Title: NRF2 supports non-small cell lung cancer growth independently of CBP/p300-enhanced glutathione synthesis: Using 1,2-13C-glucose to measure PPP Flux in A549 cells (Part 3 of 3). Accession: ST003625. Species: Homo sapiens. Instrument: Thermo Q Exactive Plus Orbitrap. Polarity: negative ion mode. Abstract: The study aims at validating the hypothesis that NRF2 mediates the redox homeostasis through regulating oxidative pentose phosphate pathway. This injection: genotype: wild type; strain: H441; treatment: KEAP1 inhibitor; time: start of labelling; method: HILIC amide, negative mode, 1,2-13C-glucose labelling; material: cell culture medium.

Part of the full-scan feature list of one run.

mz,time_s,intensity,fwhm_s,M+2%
76.969,399,1.2e5,19,-
155.007,400,1.1e5,15,-
226.950,400,7.0e4,4,-
116.933,400,3.7e5,1,-
125.899,400,2.0e5,2,-
136.990,400,5.3e5,65,-
155.007,400,1.1e5,4,-
197.154,401,7.6e4,16,-
116.933,402,3.8e5,2,-
154.994,402,1.4e5,28,-
217.011,402,1.4e5,8,-
154.938,402,1.0e5,7,-
335.902,402,7.3e4,10,-
116.923,402,9.9e4,4,-
169.876,404,8.3e4,8,-
116.933,404,3.8e5,13,-
105.988,404,7.3e4,3,-
266.078,404,6.9e4,15,-
125.899,404,1.7e5,4,-
469.885,404,7.3e4,3,-
173.030,404,7.2e4,4,-
328.959,404,7.1e4,79,-
115.039,404,5.3e5,64,-
155.063,404,1.1e5,4,-
116.968,404,1.1e5,4,-
377.396,405,2.1e5,3,-
282.545,405,1.0e5,4,-
116.923,405,8.6e4,6,-
125.899,406,1.6e5,3,-
99.924,406,1.6e5,33,-
154.938,406,1.0e5,4,-
137.026,407,7.9e4,2,-
116.886,407,1.0e5,4,-
172.949,407,7.6e4,3,-
175.060,407,6.7e4,5,-
125.899,409,1.7e5,2,-
172.965,409,7.0e4,5,-
155.064,409,1.0e5,3,-
169.876,409,7.6e4,7,-
243.368,409,7.0e4,7,-
95.980,409,6.7e4,6,-
172.885,410,7.8e4,3,-
116.970,410,6.9e4,2,-
76.969,410,1.4e5,5,-
154.940,410,9.4e4,3,-
125.899,411,1.9e5,3,-
173.031,411,7.8e4,7,-
217.011,412,1.2e5,4,-
155.063,412,1.2e5,4,-
116.968,412,9.9e4,4,-
137.026,412,8.4e4,8,-
76.968,412,1.2e5,3,-
125.899,413,1.6e5,1,-
125.899,413,1.8e5,2,-
172.965,414,9.1e4,6,-
183.102,414,6.6e4,3,-
155.007,415,1.2e5,10,-
154.938,415,1.1e5,4,-
76.969,415,1.3e5,7,-
125.899,415,1.5e5,1,-
217.011,415,1.3e5,2,-
469.885,415,6.8e4,19,-
217.108,416,7.0e4,3,-
125.899,416,1.7e5,2,-
155.064,416,1.1e5,3,-
116.969,416,9.7e4,3,-
169.876,416,9.3e4,3,-
173.031,416,7.0e4,3,-
95.980,417,7.9e4,5,-
309.171,417,7.0e4,26,-
217.011,417,1.3e5,4,-
116.886,417,1.1e5,2,-
116.923,417,9.6e4,4,-
137.026,417,9.4e4,1,-
136.990,418,6.0e5,12,-
172.884,418,8.6e4,8,-
321.023,418,6.8e4,4,-
125.899,418,1.8e5,3,-
155.946,419,1.9e5,59,-
282.795,419,7.1e4,5,-
137.026,419,9.2e4,8,-
173.031,420,7.7e4,5,-
393.905,420,7.2e4,14,-
62.003,420,2.3e5,8,-
116.968,420,1.1e5,8,-
116.923,420,1.0e5,9,-
169.876,421,8.2e4,6,-
387.025,421,6.7e4,7,-
61.971,422,2.2e5,7,-
60.001,422,1.5e5,8,-
76.968,422,1.3e5,1,-
154.938,422,1.2e5,3,-
172.965,422,8.8e4,6,-
307.957,422,7.7e4,2,-
76.969,423,1.3e5,2,-
282.545,423,7.0e4,8,-
183.102,423,7.0e4,13,-
116.933,424,3.7e5,2,-
383.317,425,8.7e4,5,-
116.886,425,1.1e5,4,-
